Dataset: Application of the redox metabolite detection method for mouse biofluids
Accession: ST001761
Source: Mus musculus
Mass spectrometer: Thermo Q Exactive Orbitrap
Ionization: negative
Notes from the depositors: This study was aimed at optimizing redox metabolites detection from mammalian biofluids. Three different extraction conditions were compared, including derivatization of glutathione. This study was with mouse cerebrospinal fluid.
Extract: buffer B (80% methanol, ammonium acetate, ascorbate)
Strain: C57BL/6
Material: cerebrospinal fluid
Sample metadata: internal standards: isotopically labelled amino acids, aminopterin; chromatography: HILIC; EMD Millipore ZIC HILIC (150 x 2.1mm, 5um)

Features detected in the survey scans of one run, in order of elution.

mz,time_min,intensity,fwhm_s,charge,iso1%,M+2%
246.898,7.67,2.7e4,6,-,-,-
221.182,7.67,2.7e4,18,-,-,-
369.008,7.67,2.6e4,9,-,-,-
116.072,7.67,2.5e4,17,-,-,-
155.072,7.67,2.5e4,27,-,-,-
125.097,7.67,2.4e4,20,-,-,-
206.163,7.67,2.4e4,6,-,-,-
184.823,7.67,2.0e4,14,-,-,-
299.044,7.67,2.0e4,9,-,-,-
233.191,7.67,1.9e4,5,-,-,-
123.902,7.70,7.7e4,18,-,-,-
182.825,7.70,5.2e4,18,-,-,-
302.007,7.70,3.4e4,15,-,-,-
93.019,7.70,3.2e4,14,-,-,-
247.046,7.70,2.2e4,5,-,-,-
274.917,7.70,2.2e4,14,-,-,-
249.991,7.70,2.2e4,5,-,-,-
180.827,7.70,2.2e4,12,-,-,-
224.028,7.70,2.0e4,8,-,-,-
315.058,7.70,1.9e4,6,-,-,-
372.972,7.72,2.5e4,5,-,-,-
138.875,7.72,1.0e5,14,-,-,-
210.932,7.72,6.4e4,9,-,-,-
256.059,7.72,4.1e4,9,-,-,-
232.965,7.72,2.7e4,6,-,-,-
211.025,7.72,2.1e4,8,-,-,-
288.909,7.72,2.0e4,12,-,-,-
247.994,7.74,5.6e4,10,-,-,-
136.878,7.75,9.4e4,12,-,-,-
198.041,7.75,5.6e4,24,-,-,-
312.908,7.75,5.5e4,8,-,-,-
286.912,7.75,5.1e4,8,-,-,-
305.953,7.75,2.6e4,8,-,-,-
331.919,7.75,2.3e4,8,-,-,-
112.988,7.75,2.1e4,20,-,-,-
307.950,7.75,2.1e4,8,-,-,-
117.056,7.75,1.9e4,12,-,-,-
255.822,7.75,1.9e4,6,-,-,-
276.932,7.77,4.1e4,6,-,-,-
124.988,7.77,1.2e5,18,-,-,-
134.865,7.77,9.9e4,21,-,-,-
169.014,7.77,8.3e4,9,-,-,-
230.968,7.77,6.2e4,10,-,-,-
268.801,7.77,5.6e4,6,-,-,-
258.982,7.77,5.3e4,9,-,-,-
260.980,7.77,4.9e4,9,-,-,-
332.916,7.77,4.9e4,6,-,-,-
100.040,7.77,3.9e4,24,-,-,-
140.873,7.77,3.5e4,12,-,-,-
231.015,7.77,3.4e4,8,-,-,-
266.804,7.77,3.4e4,6,-,-,-
314.906,7.77,3.3e4,5,-,-,-
243.051,7.77,3.0e4,9,-,-,-
327.036,7.77,2.5e4,9,-,-,-
134.895,7.77,2.3e4,6,-,-,-
273.025,7.77,2.1e4,6,-,-,-
170.833,7.77,2.0e4,8,-,-,-
224.980,7.77,1.9e4,6,-,-,-
330.919,7.79,9.1e4,8,-,-,-
296.053,7.79,5.8e4,11,-,-,-
285.073,7.79,4.4e4,15,-,-,-
215.033,7.80,1.6e5,22,-,-,-
160.842,7.80,1.4e5,9,-,-,-
103.004,7.80,1.3e5,17,-,-,-
162.839,7.80,1.2e5,17,-,-,-
150.887,7.80,7.4e4,9,-,-,-
217.030,7.80,6.2e4,8,-,-,-
230.031,7.80,4.9e4,11,-,-,-
270.798,7.80,4.3e4,8,-,-,-
210.842,7.80,4.3e4,6,-,-,-
200.020,7.80,4.0e4,26,-,-,-
146.018,7.80,3.9e4,11,-,-,-
329.923,7.80,3.8e4,6,-,-,-
164.836,7.80,3.7e4,9,-,-,-
267.946,7.80,3.6e4,15,-,-,-
170.010,7.80,3.5e4,24,-,-,-
157.015,7.80,3.4e4,14,-,-,-
213.999,7.80,3.2e4,15,-,-,-
116.983,7.80,3.2e4,8,-,-,-
316.036,7.80,3.0e4,6,-,-,-
130.889,7.80,2.8e4,6,-,-,-
128.901,7.80,2.4e4,6,-,-,-
126.904,7.80,2.3e4,6,-,-,-
278.088,7.80,2.3e4,15,-,-,-
245.043,7.80,2.3e4,8,-,-,-
348.056,7.80,2.3e4,9,-,-,-
146.867,7.80,2.1e4,6,-,-,-
209.934,7.80,1.9e4,11,-,-,-
226.013,7.80,1.9e4,9,-,-,-
331.029,7.82,4.0e4,13,-,-,-
323.079,7.82,1.5e5,8,1,14,-
317.032,7.82,1.2e5,6,1,11,-
236.938,7.82,1.1e5,9,-,-,-
199.805,7.82,9.8e4,11,-,-,-
257.982,7.82,9.7e4,3,-,-,-
152.884,7.82,8.2e4,9,-,-,-
334.992,7.82,7.9e4,8,-,-,-
198.005,7.82,6.1e4,26,-,-,-
316.981,7.82,4.9e4,12,-,-,-
426.938,7.82,4.4e4,3,-,-,-
287.052,7.82,3.9e4,17,-,-,-
306.052,7.82,3.9e4,6,-,-,-
322.083,7.82,3.0e4,9,-,-,-
327.057,7.82,2.6e4,11,-,-,-
368.862,7.82,2.3e4,5,-,-,-
298.057,7.82,2.3e4,17,-,-,-
230.950,7.82,2.2e4,6,-,-,-
318.047,7.82,1.8e4,12,-,-,-
383.027,7.84,2.8e4,9,-,-,-
238.936,7.85,1.2e5,12,-,-,-
87.020,7.85,1.0e5,21,-,-,-
169.087,7.85,4.3e4,60,-,-,-
223.024,7.85,3.6e4,14,-,-,-
232.046,7.85,3.3e4,11,-,-,-
74.962,7.85,3.3e4,12,-,-,-
223.134,7.85,2.6e4,10,-,-,-
333.996,7.85,2.5e4,12,-,-,-
283.256,7.85,2.1e4,3,-,-,-
96.009,7.85,1.9e4,6,-,-,-
216.954,7.87,1.3e5,16,-,-,-
214.956,7.87,1.3e5,12,-,-,-
250.947,7.87,8.5e4,10,-,-,-
303.059,7.87,8.3e4,11,-,-,-
101.004,7.87,4.7e4,6,-,-,-
93.019,7.87,4.2e4,11,-,-,-
308.906,7.87,3.6e4,9,-,-,-
386.050,7.87,3.3e4,9,-,-,-
173.082,7.87,3.2e4,42,-,-,-
296.963,7.87,3.0e4,12,-,-,-
192.976,7.87,3.0e4,8,-,-,-
90.028,7.87,2.9e4,8,-,-,-
386.973,7.87,2.5e4,4,-,-,-
279.083,7.87,2.1e4,7,-,-,-
310.903,7.89,3.2e4,10,-,-,-
152.996,7.90,8.7e4,15,-,-,-
487.033,7.90,3.4e4,6,-,-,-
208.986,7.90,2.9e4,15,-,-,-
568.985,7.90,2.1e4,4,-,-,-
277.057,7.90,2.1e4,3,-,-,-
404.947,7.90,2.1e4,3,-,-,-
468.923,7.90,2.0e4,4,-,-,-
252.944,7.92,5.8e4,9,-,-,-
350.073,7.92,1.4e5,19,1,17,-
72.993,7.92,4.8e4,9,-,-,-
357.031,7.92,4.8e4,7,-,-,-
410.964,7.92,4.3e4,13,-,-,-
566.987,7.92,3.5e4,4,-,-,-
240.003,7.92,2.7e4,7,-,-,-
199.097,7.92,2.7e4,9,-,-,-
225.186,7.92,2.5e4,6,-,-,-
346.988,7.92,2.5e4,6,-,-,-
321.044,7.94,6.1e4,10,-,-,-
135.044,7.95,1.5e5,6,-,-,-
397.023,7.95,6.7e4,22,-,-,-
279.024,7.95,3.5e4,6,-,-,-
525.000,7.95,3.2e4,4,-,-,-
224.083,7.95,3.1e4,4,-,-,-
359.071,7.95,2.6e4,4,-,-,-
233.191,7.95,2.4e4,6,-,-,-
625.063,7.95,2.3e4,16,-,-,-
211.001,7.97,1.1e5,15,-,-,-
509.027,7.97,1.0e5,21,-,-,-
353.005,7.97,9.9e4,18,-,-,-
238.007,7.97,9.3e4,38,-,-,-
175.010,7.97,6.8e4,7,-,-,-
278.072,7.97,6.7e4,4,-,-,-
301.035,7.97,5.1e4,16,-,-,-
260.041,7.97,4.8e4,4,-,-,-
246.057,7.97,4.3e4,4,-,-,-
604.075,7.97,3.4e4,7,-,-,-
352.012,7.97,3.2e4,6,-,-,-
423.076,7.97,3.1e4,10,-,-,-
396.027,7.97,2.8e4,7,-,-,-
279.105,7.97,2.5e4,4,-,-,-
327.058,8.00,4.4e4,4,-,-,-
331.010,8.00,4.2e4,4,-,-,-
316.981,8.00,4.0e4,4,-,-,-
226.997,8.00,3.2e4,4,-,-,-
589.093,8.00,2.8e4,4,-,-,-
609.088,8.02,1.1e5,16,1,37,-
129.092,8.02,1.6e5,658,-,-,-
101.005,8.02,8.9e4,9,-,-,-
459.054,8.02,8.5e4,14,-,-,-
164.039,8.02,7.9e4,15,-,-,-
408.967,8.02,7.8e4,6,-,-,-
431.072,8.02,5.1e4,4,-,-,-
309.063,8.02,4.5e4,9,-,-,-
262.153,8.02,3.5e4,4,-,-,-
588.096,8.02,3.4e4,10,-,-,-
436.076,8.02,3.4e4,3,-,-,-
257.238,8.02,2.9e4,3,-,-,-
161.026,8.05,1.1e5,27,-,-,-
452.072,8.05,7.9e4,13,1,43,-
437.072,8.05,6.5e4,10,-,-,-
136.863,8.05,5.6e4,24,-,-,-
334.992,8.05,5.0e4,4,-,-,-
511.024,8.05,4.3e4,16,-,-,-
471.042,8.05,4.2e4,6,-,-,-
346.118,8.05,3.8e4,12,-,-,-
661.030,8.05,3.1e4,7,-,-,-
431.050,8.07,7.5e4,12,-,-,-
295.025,8.07,6.7e4,15,-,-,-
617.076,8.07,5.2e4,10,-,-,-
280.237,8.07,2.8e4,4,-,-,-
458.058,8.07,2.5e4,12,-,-,-
587.094,8.10,9.8e4,16,-,-,-
190.987,8.10,6.9e4,21,-,-,-
344.991,8.10,6.1e4,19,-,-,-
329.014,8.10,5.3e4,14,-,-,-
371.066,8.10,5.2e4,71,-,-,-
254.220,8.10,4.2e4,7,-,-,-
246.057,8.10,4.0e4,4,-,-,-
611.060,8.10,3.4e4,4,-,-,-
265.164,8.10,3.2e4,4,-,-,-
335.043,8.12,1.4e5,9,-,-,-
194.997,8.12,1.2e5,18,-,-,-
101.005,8.12,9.0e4,9,-,-,-
175.010,8.12,8.5e4,14,-,-,-
278.073,8.12,8.3e4,4,-,-,-
306.985,8.12,6.6e4,4,-,-,-
645.054,8.12,6.0e4,4,-,-,-
667.049,8.12,5.5e4,15,-,-,-
356.026,8.12,5.5e4,6,-,-,-
279.176,8.12,5.5e4,6,-,-,-
309.014,8.12,5.4e4,19,-,-,-
226.997,8.12,4.4e4,7,-,-,-
331.011,8.12,4.4e4,6,-,-,-
239.202,8.12,3.8e4,4,-,-,-
305.050,8.12,3.2e4,7,-,-,-
467.042,8.14,6.3e4,10,-,-,-
287.039,8.15,6.1e4,17,-,-,-
72.993,8.15,5.5e4,8,-,-,-
357.031,8.15,5.2e4,6,-,-,-
298.047,8.15,3.7e4,4,-,-,-
346.988,8.15,2.6e4,4,-,-,-
297.244,8.15,2.6e4,4,-,-,-
245.043,8.15,2.5e4,7,-,-,-
96.977,8.17,1.1e5,33,-,-,-
349.039,8.17,6.7e4,14,-,-,-
92.022,8.17,6.0e4,635,-,-,-
334.047,8.17,4.6e4,5,-,-,-
250.145,8.17,4.5e4,74,-,-,-
525.000,8.17,4.0e4,6,-,-,-
358.994,8.17,3.4e4,4,-,-,-
305.212,8.17,3.2e4,5,-,-,-
249.171,8.17,2.8e4,5,-,-,-
309.174,8.17,2.5e4,4,-,-,-
265.164,8.17,2.1e4,4,-,-,-
365.073,8.17,2.1e4,3,-,-,-
309.916,8.17,2.0e4,4,-,-,-
404.047,8.17,2.0e4,5,-,-,-
366.982,8.20,2.9e4,3,-,-,-
503.010,8.20,2.8e4,11,-,-,-
234.158,8.20,2.5e4,15,-,-,-
566.987,8.20,2.5e4,8,-,-,-
296.962,8.20,2.5e4,6,-,-,-
199.134,8.20,2.3e4,17,-,-,-
329.063,8.20,2.0e4,11,-,-,-
408.967,8.22,6.1e4,9,-,-,-
252.944,8.22,4.7e4,6,-,-,-
224.083,8.22,4.0e4,9,-,-,-
178.096,8.22,3.7e4,9,-,-,-
212.002,8.22,3.7e4,23,-,-,-
159.066,8.22,3.1e4,17,-,-,-
293.036,8.22,3.1e4,8,-,-,-
208.954,8.22,2.5e4,8,-,-,-
306.985,8.24,5.7e4,5,-,-,-
135.048,8.25,6.1e4,9,-,-,-
174.013,8.25,4.8e4,48,-,-,-
170.009,8.25,3.7e4,20,-,-,-
194.082,8.25,3.3e4,42,-,-,-
125.900,8.25,2.9e4,12,-,-,-
318.047,8.25,2.6e4,9,-,-,-
236.174,8.25,2.1e4,9,-,-,-
240.003,8.25,1.9e4,6,-,-,-
214.971,8.27,7.0e4,14,-,-,-
155.108,8.27,5.4e4,179,-,-,-
281.051,8.27,4.6e4,6,-,-,-
185.013,8.27,4.4e4,8,-,-,-
157.051,8.27,2.5e4,8,-,-,-
221.182,8.27,2.4e4,11,-,-,-
123.009,8.27,2.2e4,6,-,-,-
473.051,8.27,2.2e4,5,-,-,-
159.103,8.27,2.0e4,6,-,-,-
372.990,8.27,2.0e4,6,-,-,-
233.191,8.27,1.9e4,9,-,-,-
316.981,8.29,6.5e4,12,-,-,-
149.097,8.30,3.5e4,60,-,-,-
199.098,8.30,3.2e4,39,-,-,-
179.989,8.30,3.2e4,42,-,-,-
103.040,8.30,2.8e4,11,-,-,-
386.973,8.30,2.4e4,11,-,-,-
223.134,8.30,2.2e4,22,-,-,-
365.073,8.30,1.9e4,7,-,-,-
227.129,8.30,1.9e4,18,-,-,-
197.004,8.32,9.8e4,17,-,-,-
315.031,8.32,7.9e4,9,-,-,-
334.992,8.32,7.8e4,21,-,-,-
153.019,8.32,7.7e4,14,-,-,-
247.046,8.32,4.3e4,9,-,-,-
137.024,8.32,3.3e4,45,-,-,-
308.995,8.32,3.3e4,11,-,-,-
146.018,8.32,3.2e4,14,-,-,-
327.057,8.32,2.9e4,11,-,-,-
184.961,8.32,2.9e4,15,-,-,-
276.044,8.32,2.8e4,14,-,-,-
169.123,8.32,2.7e4,35,-,-,-
333.996,8.32,2.4e4,12,-,-,-
358.042,8.32,2.2e4,4,-,-,-
153.092,8.32,2.1e4,6,-,-,-
320.935,8.32,1.9e4,8,-,-,-
225.186,8.32,1.9e4,8,-,-,-
199.805,8.35,1.6e5,5,-,-,-
298.943,8.35,1.4e5,3,-,-,-
156.030,8.35,1.4e5,6,-,-,-
426.938,8.35,1.4e5,3,-,-,-
271.067,8.35,1.3e5,3,-,-,-
127.004,8.35,1.3e5,6,-,-,-
364.991,8.35,1.3e5,2,-,-,-
152.989,8.35,1.3e5,6,-,-,-
198.004,8.35,1.3e5,6,-,-,-
134.865,8.35,1.2e5,29,-,-,-
88.988,8.35,1.1e5,6,-,-,-
236.979,8.35,8.8e4,4,-,-,-
326.188,8.35,8.3e4,6,-,-,-
163.062,8.35,7.8e4,86,-,-,-
331.029,8.35,7.7e4,5,-,-,-
174.041,8.35,7.1e4,23,-,-,-
260.993,8.35,6.8e4,2,-,-,-
323.062,8.35,6.6e4,3,-,-,-
273.025,8.35,6.6e4,2,-,-,-
349.059,8.35,6.6e4,2,-,-,-
228.015,8.35,6.2e4,3,-,-,-
136.863,8.35,5.7e4,21,-,-,-
340.204,8.35,5.4e4,3,-,-,-
355.031,8.35,5.2e4,2,-,-,-
269.078,8.35,5.1e4,3,-,-,-
137.104,8.35,5.0e4,6,-,-,-
308.981,8.35,5.0e4,2,-,-,-
259.977,8.35,4.8e4,2,-,-,-
245.030,8.35,4.6e4,4,-,-,-
135.018,8.35,4.4e4,8,-,-,-
116.960,8.35,4.3e4,423,-,-,-
190.036,8.35,4.1e4,23,-,-,-
107.050,8.35,4.0e4,44,-,-,-
124.988,8.35,4.0e4,9,-,-,-
214.000,8.35,3.6e4,21,-,-,-
337.013,8.35,3.6e4,11,-,-,-
241.035,8.35,3.5e4,2,-,-,-
332.063,8.35,3.3e4,4,-,-,-
142.015,8.35,3.3e4,9,-,-,-
266.151,8.35,3.0e4,6,-,-,-
130.015,8.35,3.0e4,27,-,-,-
169.098,8.35,2.8e4,8,-,-,-
230.980,8.35,2.8e4,10,-,-,-
275.013,8.35,2.7e4,6,-,-,-
285.025,8.35,2.5e4,4,-,-,-
173.118,8.35,2.4e4,14,-,-,-
123.020,8.35,2.4e4,9,-,-,-
303.035,8.35,2.4e4,6,-,-,-
229.035,8.35,2.2e4,8,-,-,-
166.015,8.35,1.9e4,8,-,-,-
128.983,8.35,1.9e4,9,-,-,-
283.012,8.37,2.6e4,5,-,-,-
220.008,8.37,1.4e5,7,-,-,-
324.099,8.37,4.3e4,11,-,-,-
203.054,8.37,4.0e4,11,-,-,-
134.047,8.37,3.9e4,11,-,-,-
334.059,8.37,2.7e4,3,-,-,-
254.963,8.37,2.4e4,15,-,-,-
262.153,8.37,2.0e4,9,-,-,-
232.046,8.39,1.8e4,17,-,-,-
217.049,8.40,1.3e5,12,-,-,-
208.935,8.40,8.4e4,27,-,-,-
262.976,8.40,6.4e4,15,-,-,-
228.932,8.40,6.2e4,17,-,-,-
219.046,8.40,4.9e4,11,-,-,-
74.994,8.40,4.4e4,18,-,-,-
169.087,8.40,4.0e4,74,-,-,-
227.072,8.40,4.0e4,11,-,-,-
324.058,8.40,4.0e4,18,-,-,-
302.969,8.40,2.9e4,15,-,-,-
258.921,8.40,2.7e4,15,-,-,-
130.051,8.40,2.3e4,18,-,-,-
286.912,8.40,2.2e4,9,-,-,-
296.952,8.40,2.1e4,6,-,-,-
187.061,8.40,2.1e4,6,-,-,-
226.997,8.42,9.4e4,21,-,-,-
180.958,8.42,2.7e4,12,-,-,-
112.999,8.42,2.4e4,6,-,-,-
167.038,8.42,2.4e4,8,-,-,-
125.097,8.42,2.3e4,26,-,-,-
173.958,8.42,2.0e4,27,-,-,-
188.939,8.45,7.4e4,33,-,-,-
156.943,8.45,6.5e4,17,-,-,-
122.968,8.45,6.1e4,23,-,-,-
375.115,8.45,5.5e4,18,-,-,-
140.978,8.45,5.2e4,18,-,-,-
210.932,8.45,4.1e4,20,-,-,-
228.993,8.45,3.8e4,8,-,-,-
